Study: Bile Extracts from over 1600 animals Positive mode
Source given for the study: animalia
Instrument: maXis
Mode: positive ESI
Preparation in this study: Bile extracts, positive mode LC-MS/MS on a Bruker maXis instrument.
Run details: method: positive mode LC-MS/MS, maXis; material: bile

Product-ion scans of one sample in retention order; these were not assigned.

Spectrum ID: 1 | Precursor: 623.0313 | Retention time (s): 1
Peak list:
393.971 <23>;
413.977 <13>;
415.972 <13>;
455.986 <19>;
475.991 <21>;
477.988 <40>;
540.006 <100>;
541.013 <12>;
558.017 <32>;
623.032 <84>
//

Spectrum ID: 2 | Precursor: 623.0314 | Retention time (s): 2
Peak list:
331.953 <13>;
393.971 <23>;
413.978 <17>;
415.973 <15>;
455.987 <21>;
475.992 <21>;
477.990 <41>;
540.006 <100>;
558.018 <34>;
623.032 <88>
//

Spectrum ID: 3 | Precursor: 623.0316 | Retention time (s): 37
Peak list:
393.973 <23>;
413.978 <16>;
415.973 <19>;
455.990 <14>;
457.985 <12>;
475.992 <26>;
477.989 <43>;
540.005 <100>;
558.016 <36>;
623.030 <99>
//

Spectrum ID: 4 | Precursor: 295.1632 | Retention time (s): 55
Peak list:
110.065 <17>;
119.047 <17>;
120.080 <100>;
121.083 <14>;
123.047 <14>;
136.078 <47>;
165.052 <16>;
166.088 <32>;
178.088 <19>;
249.135 <20>
//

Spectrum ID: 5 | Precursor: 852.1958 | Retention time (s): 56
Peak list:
116.070 <5>;
185.163 <8>;
213.160 <4>;
229.153 <71>;
230.158 <12>;
231.170 <100>;
232.171 <12>;
233.149 <3>;
622.030 <52>;
623.033 <8>
//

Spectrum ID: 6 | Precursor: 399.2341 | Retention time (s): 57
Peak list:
116.067 <20>;
120.080 <18>;
129.062 <16>;
158.093 <31>;
175.121 <55>;
183.112 <24>;
185.090 <15>;
197.128 <100>;
198.128 <23>;
399.234 <93>
//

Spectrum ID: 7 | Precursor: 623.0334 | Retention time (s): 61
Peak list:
331.955 <12>;
393.970 <23>;
413.975 <14>;
415.974 <15>;
455.988 <20>;
475.994 <28>;
477.991 <38>;
540.006 <100>;
558.016 <35>;
623.033 <96>
//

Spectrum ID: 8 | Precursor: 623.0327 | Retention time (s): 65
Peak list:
331.951 <12>;
393.967 <24>;
413.978 <14>;
415.971 <13>;
455.988 <21>;
475.992 <28>;
477.985 <45>;
540.006 <100>;
558.016 <40>;
623.031 <87>
//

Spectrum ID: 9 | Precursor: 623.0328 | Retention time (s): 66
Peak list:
393.971 <23>;
413.977 <19>;
415.972 <17>;
455.986 <21>;
475.995 <22>;
477.989 <50>;
540.006 <100>;
541.009 <13>;
558.019 <37>;
623.032 <92>
//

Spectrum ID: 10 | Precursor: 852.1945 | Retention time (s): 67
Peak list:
116.072 <6>;
132.100 <4>;
185.163 <5>;
229.154 <21>;
230.155 <4>;
231.169 <100>;
232.173 <15>;
233.147 <5>;
622.030 <57>;
623.019 <8>
//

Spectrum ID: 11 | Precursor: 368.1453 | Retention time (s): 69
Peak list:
120.052 <14>;
120.080 <100>;
121.086 <18>;
127.086 <29>;
130.089 <17>;
166.089 <23>;
175.072 <25>;
215.135 <17>;
223.110 <14>;
231.118 <16>
//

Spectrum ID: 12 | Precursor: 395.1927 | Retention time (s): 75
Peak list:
120.079 <100>;
121.084 <18>;
136.074 <20>;
150.091 <27>;
164.112 <17>;
198.110 <17>;
216.121 <37>;
230.140 <17>;
309.178 <57>;
357.205 <24>
//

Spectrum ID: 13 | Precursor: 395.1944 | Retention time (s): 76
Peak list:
120.081 <100>;
136.076 <11>;
150.094 <17>;
180.098 <14>;
186.123 <13>;
198.110 <14>;
216.118 <21>;
230.134 <15>;
309.148 <13>;
309.180 <38>
//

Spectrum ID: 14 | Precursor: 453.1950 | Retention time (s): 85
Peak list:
120.080 <100>;
141.059 <16>;
147.073 <18>;
159.082 <12>;
187.071 <12>;
187.104 <11>;
190.071 <10>;
215.133 <14>;
235.114 <13>;
236.103 <11>
//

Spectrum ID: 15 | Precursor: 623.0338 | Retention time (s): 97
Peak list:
331.954 <14>;
393.971 <23>;
413.979 <16>;
415.970 <12>;
455.987 <23>;
475.994 <20>;
477.989 <37>;
540.006 <100>;
558.018 <35>;
623.032 <87>
//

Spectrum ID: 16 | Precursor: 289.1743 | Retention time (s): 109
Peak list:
120.085 <12>;
129.097 <13>;
130.051 <9>;
130.085 <100>;
131.089 <15>;
143.120 <25>;
175.118 <20>;
187.089 <9>;
227.091 <8>;
257.158 <8>
//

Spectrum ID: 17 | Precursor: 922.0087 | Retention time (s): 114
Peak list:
215.136 <2>;
237.092 <2>;
244.133 <2>;
281.093 <2>;
288.114 <2>;
340.203 <2>;
565.894 <2>;
611.158 <2>;
789.989 <4>;
922.016 <100>
//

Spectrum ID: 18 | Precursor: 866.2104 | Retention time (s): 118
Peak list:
132.096 <4>;
199.152 <5>;
199.181 <10>;
245.110 <5>;
245.145 <8>;
245.186 <100>;
246.150 <4>;
246.186 <11>;
622.030 <30>;
623.037 <7>
//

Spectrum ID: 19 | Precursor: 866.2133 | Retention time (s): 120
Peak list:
132.101 <9>;
199.169 <5>;
227.172 <3>;
245.185 <100>;
246.188 <29>;
247.192 <5>;
260.128 <4>;
621.891 <6>;
622.030 <30>;
623.035 <5>
//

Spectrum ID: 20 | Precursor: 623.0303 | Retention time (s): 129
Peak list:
393.971 <27>;
413.977 <16>;
415.970 <15>;
455.988 <20>;
475.995 <23>;
477.989 <39>;
540.005 <100>;
541.012 <14>;
558.017 <32>;
623.032 <88>
//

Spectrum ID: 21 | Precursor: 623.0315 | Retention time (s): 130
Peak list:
393.971 <23>;
413.978 <14>;
415.973 <16>;
455.988 <21>;
475.993 <25>;
477.990 <40>;
540.007 <100>;
541.012 <12>;
558.016 <37>;
623.033 <86>
//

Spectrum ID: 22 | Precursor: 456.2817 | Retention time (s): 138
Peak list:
116.072 <11>;
136.071 <12>;
143.116 <15>;
171.114 <16>;
187.109 <11>;
215.140 <100>;
216.135 <15>;
227.103 <10>;
229.143 <12>;
245.113 <25>
//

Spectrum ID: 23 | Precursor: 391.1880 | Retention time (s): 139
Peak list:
110.069 <7>;
120.079 <14>;
136.076 <7>;
147.110 <6>;
151.088 <9>;
195.111 <6>;
221.130 <7>;
231.097 <10>;
243.134 <9>;
391.188 <100>
//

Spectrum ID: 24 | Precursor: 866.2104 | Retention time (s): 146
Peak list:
132.100 <4>;
199.179 <7>;
245.185 <100>;
246.187 <12>;
621.904 <3>;
622.032 <43>;
623.030 <8>
//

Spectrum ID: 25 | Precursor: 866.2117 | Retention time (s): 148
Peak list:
132.096 <3>;
199.181 <7>;
227.176 <2>;
245.185 <100>;
246.189 <13>;
247.193 <3>;
622.035 <53>;
623.035 <8>
//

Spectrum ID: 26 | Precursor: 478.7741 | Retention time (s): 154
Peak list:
120.079 <18>;
129.101 <35>;
173.129 <13>;
197.133 <10>;
198.119 <16>;
217.118 <100>;
226.118 <50>;
263.144 <10>;
279.128 <16>;
325.188 <31>
//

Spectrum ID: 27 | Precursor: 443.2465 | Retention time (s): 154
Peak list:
120.079 <14>;
136.075 <11>;
146.060 <36>;
169.130 <8>;
185.092 <18>;
201.126 <15>;
213.083 <11>;
215.138 <100>;
216.139 <11>;
217.117 <9>
//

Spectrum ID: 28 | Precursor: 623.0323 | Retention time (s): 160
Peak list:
331.953 <13>;
393.969 <23>;
413.972 <11>;
415.975 <17>;
455.985 <18>;
475.995 <22>;
477.992 <40>;
540.007 <100>;
558.019 <32>;
623.032 <90>
//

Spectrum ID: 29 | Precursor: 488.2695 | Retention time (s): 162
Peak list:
159.076 <77>;
183.111 <22>;
187.070 <100>;
189.121 <35>;
197.129 <21>;
199.178 <26>;
201.126 <17>;
243.132 <29>;
272.163 <20>;
300.158 <38>
//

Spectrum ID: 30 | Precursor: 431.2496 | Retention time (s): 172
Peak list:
120.081 <30>;
136.075 <26>;
173.127 <27>;
183.113 <26>;
189.124 <38>;
199.105 <26>;
201.123 <30>;
215.139 <100>;
229.152 <61>;
243.133 <46>
//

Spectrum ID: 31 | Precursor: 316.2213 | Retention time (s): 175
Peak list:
120.076 <7>;
130.087 <7>;
136.075 <11>;
144.082 <14>;
157.133 <100>;
158.137 <9>;
185.123 <8>;
209.092 <7>;
245.188 <9>;
272.134 <12>
//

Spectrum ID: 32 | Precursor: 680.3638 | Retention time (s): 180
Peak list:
120.079 <28>;
171.114 <22>;
201.121 <25>;
207.112 <35>;
215.143 <19>;
248.161 <39>;
282.142 <26>;
318.143 <23>;
446.257 <100>;
680.368 <49>
//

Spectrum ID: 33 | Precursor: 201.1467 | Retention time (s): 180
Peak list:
95.065 <8>;
110.070 <14>;
116.071 <21>;
120.083 <8>;
130.098 <27>;
153.071 <12>;
156.109 <11>;
158.092 <24>;
175.119 <100>;
176.122 <15>
//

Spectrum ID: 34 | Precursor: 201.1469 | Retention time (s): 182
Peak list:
110.070 <24>;
114.100 <13>;
116.071 <30>;
120.082 <18>;
123.075 <13>;
130.067 <14>;
130.095 <14>;
144.078 <21>;
158.094 <35>;
175.117 <100>
//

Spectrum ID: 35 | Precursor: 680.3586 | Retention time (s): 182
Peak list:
171.115 <34>;
187.106 <34>;
201.124 <36>;
207.115 <40>;
229.153 <62>;
248.161 <69>;
279.133 <64>;
446.260 <100>;
447.266 <40>;
680.362 <72>
//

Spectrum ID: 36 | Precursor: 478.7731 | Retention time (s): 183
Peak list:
120.080 <12>;
129.102 <20>;
198.124 <9>;
199.108 <11>;
215.138 <7>;
217.118 <100>;
218.119 <8>;
226.119 <61>;
227.117 <8>;
325.185 <28>
//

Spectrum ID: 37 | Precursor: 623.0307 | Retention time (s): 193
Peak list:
393.971 <21>;
413.978 <14>;
415.972 <15>;
455.988 <21>;
475.994 <24>;
477.992 <35>;
540.004 <100>;
541.006 <17>;
558.017 <31>;
623.035 <93>
//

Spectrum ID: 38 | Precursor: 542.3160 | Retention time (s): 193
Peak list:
136.075 <33>;
141.103 <41>;
169.096 <47>;
199.109 <53>;
211.145 <36>;
215.138 <41>;
227.102 <100>;
229.154 <37>;
298.141 <60>;
340.190 <32>
//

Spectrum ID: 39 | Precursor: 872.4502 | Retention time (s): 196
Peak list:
197.128 <10>;
200.102 <45>;
229.154 <10>;
231.097 <100>;
347.168 <52>;
348.166 <13>;
427.219 <35>;
446.234 <22>;
543.290 <10>;
642.366 <14>
//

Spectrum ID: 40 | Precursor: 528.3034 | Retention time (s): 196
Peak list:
169.097 <7>;
183.111 <5>;
200.139 <30>;
201.123 <24>;
211.107 <8>;
228.131 <18>;
229.154 <100>;
230.155 <10>;
240.138 <8>;
299.173 <8>
//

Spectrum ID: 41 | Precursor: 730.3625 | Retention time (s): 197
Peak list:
183.149 <25>;
199.109 <42>;
215.140 <27>;
229.153 <36>;
256.126 <33>;
312.191 <45>;
369.211 <35>;
387.221 <100>;
388.223 <25>;
582.330 <27>
//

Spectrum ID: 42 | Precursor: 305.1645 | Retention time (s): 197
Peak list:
120.079 <24>;
129.100 <43>;
136.074 <21>;
138.090 <20>;
164.070 <100>;
173.129 <24>;
184.109 <13>;
209.090 <18>;
226.118 <22>;
244.128 <12>
//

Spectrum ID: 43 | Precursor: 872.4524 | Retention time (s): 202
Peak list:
200.100 <47>;
229.154 <12>;
231.099 <100>;
232.101 <9>;
347.172 <58>;
348.173 <15>;
418.239 <9>;
427.217 <42>;
446.241 <27>;
642.357 <9>
//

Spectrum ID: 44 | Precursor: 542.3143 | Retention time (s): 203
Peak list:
120.079 <45>;
141.101 <34>;
169.097 <67>;
185.164 <45>;
199.108 <32>;
215.139 <35>;
227.103 <100>;
229.154 <34>;
298.141 <61>;
317.214 <23>
//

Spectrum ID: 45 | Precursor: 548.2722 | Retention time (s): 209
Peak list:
129.100 <29>;
181.059 <19>;
215.138 <24>;
217.079 <59>;
226.152 <67>;
237.124 <20>;
245.075 <39>;
263.139 <100>;
346.123 <19>;
488.289 <25>
//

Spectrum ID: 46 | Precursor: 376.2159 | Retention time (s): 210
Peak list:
120.080 <100>;
129.104 <10>;
136.075 <69>;
183.145 <11>;
185.168 <10>;
217.134 <15>;
219.149 <13>;
233.166 <16>;
235.146 <11>;
263.137 <31>
//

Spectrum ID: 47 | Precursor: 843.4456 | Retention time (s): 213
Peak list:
155.081 <12>;
229.125 <12>;
229.151 <15>;
233.147 <13>;
256.129 <27>;
344.147 <31>;
369.208 <25>;
387.222 <100>;
388.224 <22>;
843.442 <18>
//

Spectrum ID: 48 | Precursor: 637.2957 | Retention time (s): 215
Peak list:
130.050 <30>;
147.075 <100>;
187.108 <25>;
199.107 <22>;
227.102 <55>;
229.153 <20>;
260.160 <61>;
297.133 <22>;
486.257 <41>;
540.225 <34>
//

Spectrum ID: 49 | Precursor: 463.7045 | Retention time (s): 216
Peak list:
110.072 <32>;
120.081 <40>;
136.075 <34>;
166.060 <21>;
192.103 <19>;
207.122 <19>;
235.118 <42>;
237.122 <100>;
285.135 <19>;
418.165 <23>
//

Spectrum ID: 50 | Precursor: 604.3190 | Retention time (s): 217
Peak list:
155.083 <40>;
215.138 <41>;
233.149 <69>;
256.127 <63>;
263.140 <33>;
337.198 <39>;
365.194 <48>;
369.211 <65>;
387.221 <100>;
478.275 <37>
//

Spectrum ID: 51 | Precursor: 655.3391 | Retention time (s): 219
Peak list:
187.144 <100>;
215.138 <27>;
226.153 <53>;
227.168 <12>;
229.152 <14>;
245.078 <13>;
263.140 <60>;
264.140 <13>;
488.287 <28>;
489.287 <12>
//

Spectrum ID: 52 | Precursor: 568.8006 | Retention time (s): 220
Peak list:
110.071 <22>;
120.082 <25>;
183.147 <19>;
215.138 <42>;
227.100 <21>;
228.130 <35>;
229.114 <31>;
229.156 <100>;
230.161 <21>;
326.176 <20>
//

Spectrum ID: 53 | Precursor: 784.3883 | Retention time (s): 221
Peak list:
136.074 <11>;
169.133 <73>;
187.108 <11>;
197.131 <17>;
229.156 <17>;
231.098 <100>;
232.094 <13>;
263.134 <10>;
427.217 <19>;
455.228 <13>
//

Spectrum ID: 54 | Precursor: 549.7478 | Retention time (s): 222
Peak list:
110.070 <66>;
120.081 <100>;
136.076 <18>;
219.123 <21>;
229.154 <55>;
249.098 <24>;
267.109 <37>;
267.146 <30>;
457.182 <26>;
494.254 <28>
//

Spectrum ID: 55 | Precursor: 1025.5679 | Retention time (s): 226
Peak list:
342.181 <14>;
455.266 <16>;
583.319 <44>;
584.326 <17>;
781.462 <40>;
782.466 <19>;
827.432 <100>;
828.434 <45>;
829.443 <14>;
1025.571 <29>
//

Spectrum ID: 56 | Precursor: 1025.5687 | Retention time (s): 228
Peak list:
279.167 <41>;
376.176 <13>;
462.266 <100>;
463.273 <24>;
480.275 <34>;
498.283 <14>;
507.283 <28>;
781.456 <13>;
827.435 <36>;
828.430 <16>
//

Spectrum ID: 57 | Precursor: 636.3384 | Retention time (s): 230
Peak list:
166.053 <100>;
171.149 <44>;
199.144 <30>;
201.123 <29>;
227.103 <49>;
229.155 <29>;
247.120 <35>;
265.122 <68>;
491.217 <59>;
583.317 <58>
//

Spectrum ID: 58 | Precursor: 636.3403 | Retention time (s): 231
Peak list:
120.080 <36>;
129.100 <26>;
136.075 <37>;
166.055 <55>;
227.179 <39>;
229.155 <28>;
263.138 <100>;
265.118 <37>;
491.221 <26>;
583.328 <30>
//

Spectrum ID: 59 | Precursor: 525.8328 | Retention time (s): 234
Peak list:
120.083 <34>;
143.118 <36>;
157.132 <53>;
183.149 <29>;
185.131 <38>;
227.100 <52>;
242.151 <88>;
260.202 <27>;
267.138 <32>;
486.288 <100>
//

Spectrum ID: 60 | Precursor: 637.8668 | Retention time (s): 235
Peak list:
136.074 <12>;
171.150 <10>;
199.146 <15>;
199.180 <66>;
200.183 <10>;
213.160 <10>;
227.175 <100>;
228.179 <15>;
326.241 <35>;
327.246 <8>
//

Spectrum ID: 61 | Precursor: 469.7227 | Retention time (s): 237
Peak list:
110.069 <13>;
120.079 <41>;
136.075 <100>;
166.061 <18>;
207.123 <13>;
235.118 <60>;
257.136 <15>;
283.142 <22>;
285.128 <12>;
382.178 <11>
//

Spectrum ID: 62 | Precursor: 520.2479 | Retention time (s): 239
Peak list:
120.079 <15>;
136.074 <32>;
192.099 <15>;
235.121 <30>;
237.122 <100>;
238.127 <20>;
257.141 <18>;
285.135 <13>;
336.237 <21>;
382.185 <14>
//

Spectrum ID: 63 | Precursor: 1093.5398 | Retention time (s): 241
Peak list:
460.253 <26>;
462.266 <20>;
464.282 <43>;
478.265 <52>;
479.268 <16>;
480.274 <17>;
496.273 <100>;
497.275 <28>;
514.286 <67>;
515.288 <23>
//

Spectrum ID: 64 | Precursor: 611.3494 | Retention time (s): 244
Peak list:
120.080 <7>;
169.133 <7>;
197.124 <12>;
245.113 <100>;
246.116 <17>;
296.197 <17>;
342.185 <10>;
395.264 <7>;
455.268 <9>;
583.319 <12>
//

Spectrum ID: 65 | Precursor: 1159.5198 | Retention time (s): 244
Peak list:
462.262 <81>;
463.278 <37>;
464.279 <100>;
465.282 <24>;
480.270 <39>;
481.288 <18>;
482.287 <19>;
498.283 <38>;
499.270 <15>;
516.298 <32>
//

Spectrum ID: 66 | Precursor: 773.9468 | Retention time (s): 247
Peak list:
337.252 <15>;
338.255 <4>;
462.265 <100>;
463.269 <28>;
464.268 <9>;
480.276 <42>;
481.280 <13>;
498.287 <29>;
499.291 <9>;
516.298 <11>
//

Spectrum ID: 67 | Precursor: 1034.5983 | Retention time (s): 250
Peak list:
337.251 <12>;
462.266 <100>;
463.269 <31>;
464.268 <10>;
480.277 <49>;
481.280 <16>;
498.287 <33>;
499.290 <10>;
516.297 <13>;
1031.594 <7>
//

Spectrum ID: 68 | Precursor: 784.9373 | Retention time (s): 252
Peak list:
337.252 <15>;
462.266 <94>;
463.268 <28>;
480.277 <46>;
481.281 <13>;
498.286 <23>;
516.299 <10>;
520.271 <22>;
538.282 <100>;
539.284 <38>
//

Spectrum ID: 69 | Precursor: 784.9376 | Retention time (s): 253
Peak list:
337.250 <19>;
462.266 <100>;
463.271 <33>;
480.276 <42>;
481.277 <11>;
498.288 <24>;
516.302 <11>;
520.266 <23>;
538.281 <98>;
539.284 <29>
//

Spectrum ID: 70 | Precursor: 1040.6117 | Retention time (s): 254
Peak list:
462.267 <82>;
463.268 <32>;
480.276 <95>;
481.282 <31>;
498.288 <100>;
499.291 <33>;
516.297 <75>;
538.280 <78>;
1031.592 <87>;
1032.600 <46>
//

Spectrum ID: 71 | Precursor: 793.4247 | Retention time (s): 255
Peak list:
337.251 <18>;
462.266 <100>;
463.270 <27>;
464.267 <9>;
480.278 <42>;
481.276 <13>;
498.285 <18>;
516.304 <10>;
538.280 <43>;
539.282 <10>
//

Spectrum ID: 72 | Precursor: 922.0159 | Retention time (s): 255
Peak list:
337.255 <3>;
462.258 <11>;
463.267 <5>;
464.274 <3>;
480.281 <4>;
481.281 <3>;
498.295 <3>;
677.976 <3>;
789.978 <3>;
922.013 <100>
//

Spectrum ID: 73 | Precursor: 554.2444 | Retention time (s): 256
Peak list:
148.002 <3>;
184.074 <9>;
402.233 <3>;
413.273 <2>;
484.249 <2>;
518.217 <3>;
536.176 <2>;
536.239 <13>;
537.234 <2>;
554.244 <100>
//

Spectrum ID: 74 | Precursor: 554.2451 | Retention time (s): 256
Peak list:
148.007 <2>;
184.069 <6>;
484.250 <3>;
516.193 <2>;
518.228 <5>;
536.236 <13>;
537.237 <4>;
538.223 <2>;
538.279 <2>;
554.245 <100>
//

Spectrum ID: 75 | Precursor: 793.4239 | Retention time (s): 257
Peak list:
337.252 <18>;
462.267 <100>;
463.268 <28>;
464.272 <13>;
480.277 <48>;
481.274 <15>;
498.286 <23>;
499.288 <11>;
538.275 <49>;
539.279 <12>
//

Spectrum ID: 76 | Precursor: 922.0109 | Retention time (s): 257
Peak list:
227.143 <2>;
337.245 <3>;
462.266 <21>;
463.270 <10>;
464.252 <3>;
480.284 <10>;
499.293 <2>;
554.250 <3>;
789.988 <5>;
922.016 <100>
//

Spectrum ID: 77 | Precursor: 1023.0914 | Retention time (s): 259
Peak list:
462.267 <100>;
463.270 <17>;
480.274 <94>;
481.283 <23>;
498.289 <93>;
499.291 <26>;
516.300 <54>;
520.272 <19>;
521.271 <17>;
1013.577 <14>
//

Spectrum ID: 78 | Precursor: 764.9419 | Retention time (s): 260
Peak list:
126.023 <9>;
337.249 <25>;
462.267 <100>;
463.270 <39>;
464.272 <10>;
480.277 <51>;
481.276 <16>;
498.287 <31>;
499.290 <10>;
520.267 <20>
//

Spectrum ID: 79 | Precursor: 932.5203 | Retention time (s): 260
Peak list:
229.155 <12>;
337.247 <19>;
462.204 <16>;
462.268 <100>;
463.268 <27>;
464.275 <17>;
480.276 <33>;
481.267 <12>;
498.287 <24>;
520.274 <25>
//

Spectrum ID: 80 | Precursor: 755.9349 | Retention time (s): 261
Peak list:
126.020 <8>;
337.254 <18>;
462.267 <73>;
463.268 <21>;
464.270 <9>;
480.275 <100>;
481.281 <35>;
482.279 <11>;
498.291 <37>;
520.272 <21>
//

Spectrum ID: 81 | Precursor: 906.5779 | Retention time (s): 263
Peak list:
208.062 <13>;
309.262 <15>;
337.254 <17>;
355.262 <39>;
462.272 <29>;
464.285 <22>;
480.273 <100>;
481.279 <20>;
498.288 <70>;
499.294 <24>
//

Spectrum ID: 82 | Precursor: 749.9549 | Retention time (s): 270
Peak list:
339.266 <4>;
464.281 <100>;
465.285 <32>;
466.282 <8>;
482.291 <12>;
483.295 <4>;
500.305 <2>
//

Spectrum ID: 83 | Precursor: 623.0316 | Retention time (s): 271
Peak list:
393.970 <23>;
413.976 <13>;
415.969 <13>;
455.985 <20>;
475.993 <24>;
477.989 <39>;
540.005 <100>;
541.010 <12>;
558.016 <32>;
623.032 <95>
//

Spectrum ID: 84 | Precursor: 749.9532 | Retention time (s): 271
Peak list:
339.266 <3>;
464.281 <100>;
465.285 <31>;
466.284 <9>;
482.293 <12>;
483.295 <4>;
500.297 <2>
//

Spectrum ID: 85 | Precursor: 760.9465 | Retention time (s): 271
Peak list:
464.282 <100>;
465.282 <31>;
466.280 <9>;
482.294 <12>;
486.264 <26>;
487.273 <5>;
504.273 <23>;
505.280 <9>;
522.285 <58>;
523.290 <18>
//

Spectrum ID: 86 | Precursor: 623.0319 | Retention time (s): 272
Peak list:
393.970 <24>;
413.978 <17>;
415.971 <14>;
455.988 <22>;
475.992 <24>;
477.990 <41>;
540.006 <100>;
541.010 <14>;
558.016 <34>;
623.032 <100>
//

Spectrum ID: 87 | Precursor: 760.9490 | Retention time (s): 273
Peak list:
464.281 <100>;
465.285 <26>;
466.282 <10>;
482.293 <17>;
486.261 <13>;
500.297 <8>;
504.277 <25>;
505.275 <7>;
522.288 <73>;
523.291 <21>
//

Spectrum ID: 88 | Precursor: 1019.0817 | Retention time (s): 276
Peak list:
464.283 <100>;
465.283 <33>;
482.292 <47>;
483.296 <16>;
500.304 <85>;
501.307 <28>;
504.277 <11>;
522.285 <99>;
523.287 <26>;
999.607 <15>
//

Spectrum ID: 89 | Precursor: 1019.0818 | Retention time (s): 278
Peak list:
464.281 <100>;
465.285 <39>;
466.285 <21>;
482.291 <44>;
483.294 <18>;
500.303 <82>;
501.307 <34>;
502.306 <15>;
522.285 <98>;
523.287 <26>
//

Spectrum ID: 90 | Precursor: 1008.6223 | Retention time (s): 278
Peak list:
464.281 <100>;
465.284 <20>;
482.292 <44>;
483.295 <9>;
500.303 <67>;
501.305 <16>;
522.286 <20>;
523.286 <7>;
999.599 <6>;
1000.610 <5>
//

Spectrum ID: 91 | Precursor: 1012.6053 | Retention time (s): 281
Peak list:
464.281 <100>;
465.285 <29>;
466.283 <9>;
482.292 <22>;
483.296 <6>;
500.302 <20>;
501.307 <6>;
504.274 <6>;
522.286 <21>;
523.287 <6>
//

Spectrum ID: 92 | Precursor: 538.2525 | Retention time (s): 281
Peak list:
107.084 <3>;
123.054 <5>;
148.002 <5>;
184.072 <4>;
363.297 <4>;
502.223 <11>;
503.240 <4>;
520.245 <22>;
521.237 <7>;
538.251 <100>
//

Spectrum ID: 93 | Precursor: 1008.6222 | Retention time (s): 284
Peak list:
464.283 <100>;
465.284 <27>;
466.279 <10>;
482.294 <54>;
483.296 <13>;
500.303 <95>;
501.307 <27>;
522.287 <64>;
523.288 <19>;
999.605 <14>
//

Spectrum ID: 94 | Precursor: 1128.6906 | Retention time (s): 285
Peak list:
381.313 <14>;
399.325 <25>;
417.332 <13>;
464.283 <100>;
465.286 <26>;
482.293 <29>;
483.287 <9>;
500.304 <19>;
501.310 <10>;
575.366 <10>
//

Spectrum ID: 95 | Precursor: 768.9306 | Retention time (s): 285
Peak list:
339.266 <6>;
464.281 <100>;
465.282 <27>;
466.278 <7>;
482.292 <16>;
500.306 <9>;
504.284 <7>;
522.286 <21>;
523.293 <6>;
544.265 <5>
//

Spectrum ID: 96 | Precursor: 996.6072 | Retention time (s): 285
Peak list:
339.268 <4>;
464.281 <100>;
465.286 <21>;
466.285 <4>;
482.291 <18>;
483.295 <4>;
500.303 <14>;
501.306 <3>
//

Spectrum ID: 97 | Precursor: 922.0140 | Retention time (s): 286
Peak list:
237.114 <2>;
398.321 <3>;
453.955 <2>;
464.284 <23>;
465.286 <5>;
466.275 <3>;
483.315 <2>;
677.974 <2>;
790.000 <4>;
922.017 <100>
//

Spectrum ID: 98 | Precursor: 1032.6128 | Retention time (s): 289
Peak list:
399.323 <4>;
464.282 <100>;
465.285 <29>;
466.280 <8>;
479.278 <4>;
482.291 <25>;
483.295 <8>;
497.286 <4>;
500.304 <30>;
501.308 <9>
//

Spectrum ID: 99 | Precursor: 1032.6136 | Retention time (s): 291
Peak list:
399.325 <4>;
464.281 <100>;
465.286 <30>;
466.285 <9>;
479.280 <4>;
482.293 <28>;
483.296 <7>;
497.294 <5>;
500.303 <26>;
501.306 <8>
//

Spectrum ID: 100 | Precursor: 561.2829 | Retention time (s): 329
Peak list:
142.938 <43>;
159.113 <6>;
184.064 <9>;
189.160 <4>;
201.166 <5>;
241.194 <5>;
367.337 <5>;
419.980 <5>;
441.323 <6>;
561.281 <100>
//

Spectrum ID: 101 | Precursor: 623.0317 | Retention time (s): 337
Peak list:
393.970 <21>;
413.974 <12>;
415.973 <17>;
455.984 <18>;
475.996 <17>;
477.989 <38>;
540.005 <100>;
541.008 <13>;
558.015 <34>;
623.032 <96>
//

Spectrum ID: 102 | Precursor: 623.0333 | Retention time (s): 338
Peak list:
331.954 <13>;
393.969 <21>;
413.975 <14>;
415.969 <15>;
455.988 <26>;
475.991 <19>;
477.990 <42>;
540.006 <100>;
558.014 <28>;
623.033 <89>
//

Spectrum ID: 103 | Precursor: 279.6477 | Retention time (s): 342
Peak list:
125.002 <36>;
149.027 <36>;
167.032 <16>;
181.025 <18>;
184.071 <83>;
216.978 <30>;
225.040 <29>;
240.102 <37>;
265.017 <31>;
266.997 <100>
//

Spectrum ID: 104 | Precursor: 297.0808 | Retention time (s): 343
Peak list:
225.042 <37>;
227.025 <8>;
247.016 <6>;
265.018 <12>;
266.997 <46>;
267.998 <13>;
281.049 <15>;
283.028 <100>;
284.032 <31>;
285.025 <12>
//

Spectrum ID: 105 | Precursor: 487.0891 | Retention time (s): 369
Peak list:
167.061 <17>;
176.990 <23>;
225.044 <29>;
226.042 <31>;
227.042 <31>;
363.013 <15>;
443.252 <18>;
445.261 <78>;
446.280 <19>;
487.087 <100>
//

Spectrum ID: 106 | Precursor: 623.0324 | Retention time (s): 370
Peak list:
331.953 <16>;
393.969 <24>;
413.976 <15>;
415.975 <15>;
455.987 <23>;
475.993 <26>;
477.990 <42>;
540.006 <100>;
558.014 <33>;
623.026 <93>
//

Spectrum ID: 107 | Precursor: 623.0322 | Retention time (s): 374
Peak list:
393.972 <22>;
413.976 <13>;
415.974 <11>;
455.986 <15>;
475.990 <23>;
477.988 <36>;
540.004 <76>;
541.015 <12>;
558.016 <29>;
623.034 <100>
//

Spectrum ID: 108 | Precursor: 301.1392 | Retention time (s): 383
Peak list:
104.106 <29>;
154.943 <20>;
172.946 <20>;
184.074 <71>;
190.963 <75>;
216.977 <20>;
228.979 <54>;
266.998 <25>;
283.031 <57>;
299.061 <100>
//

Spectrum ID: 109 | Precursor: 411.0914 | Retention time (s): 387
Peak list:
169.047 <6>;
223.062 <10>;
224.063 <5>;
225.043 <32>;
226.044 <22>;
227.039 <36>;
228.038 <15>;
301.054 <15>;
302.057 <10>;
411.090 <100>
//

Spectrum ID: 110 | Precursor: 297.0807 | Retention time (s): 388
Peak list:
225.042 <29>;
226.043 <7>;
265.020 <14>;
267.000 <47>;
267.998 <16>;
268.995 <7>;
281.051 <18>;
283.029 <100>;
284.030 <30>;
285.024 <14>
//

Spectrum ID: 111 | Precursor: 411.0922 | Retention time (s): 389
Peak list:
167.052 <8>;
169.051 <8>;
225.051 <30>;
226.040 <16>;
227.042 <31>;
228.040 <17>;
300.063 <8>;
301.060 <12>;
302.060 <11>;
411.091 <100>
//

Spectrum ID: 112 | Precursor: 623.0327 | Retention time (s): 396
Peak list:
331.954 <9>;
393.971 <21>;
413.976 <12>;
415.974 <16>;
455.990 <19>;
475.995 <21>;
477.989 <34>;
540.007 <100>;
558.017 <28>;
623.030 <93>
//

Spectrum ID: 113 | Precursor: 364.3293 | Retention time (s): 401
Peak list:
126.064 <7>;
139.074 <15>;
140.083 <2>;
184.070 <8>;
264.271 <2>;
294.314 <4>;
295.323 <2>;
336.341 <2>;
362.281 <2>;
364.329 <100>
//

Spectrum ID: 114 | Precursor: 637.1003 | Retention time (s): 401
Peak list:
155.006 <7>;
165.091 <9>;
167.055 <11>;
184.065 <9>;
264.270 <9>;
299.061 <5>;
311.258 <5>;
313.270 <11>;
460.257 <5>;
637.104 <100>
//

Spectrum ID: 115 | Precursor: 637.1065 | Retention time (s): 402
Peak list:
155.011 <5>;
159.106 <4>;
167.047 <4>;
177.163 <4>;
184.063 <4>;
187.111 <4>;
313.271 <6>;
359.017 <4>;
534.981 <5>;
637.099 <100>
//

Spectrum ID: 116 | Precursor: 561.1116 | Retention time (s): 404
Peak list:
184.071 <4>;
223.065 <7>;
224.064 <4>;
225.044 <11>;
226.044 <7>;
227.044 <5>;
299.053 <5>;
301.063 <6>;
501.299 <4>;
561.110 <100>
//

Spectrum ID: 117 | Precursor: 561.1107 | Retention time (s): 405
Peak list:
104.107 <7>;
184.074 <8>;
223.069 <5>;
225.044 <10>;
226.049 <6>;
227.045 <8>;
301.058 <5>;
302.064 <5>;
559.163 <6>;
561.112 <100>
//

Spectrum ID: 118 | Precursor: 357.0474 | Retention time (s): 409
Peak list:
264.262 <6>;
268.972 <11>;
270.979 <6>;
285.004 <23>;
303.025 <11>;
324.979 <22>;
341.013 <11>;
342.997 <100>;
343.999 <27>;
344.990 <18>
//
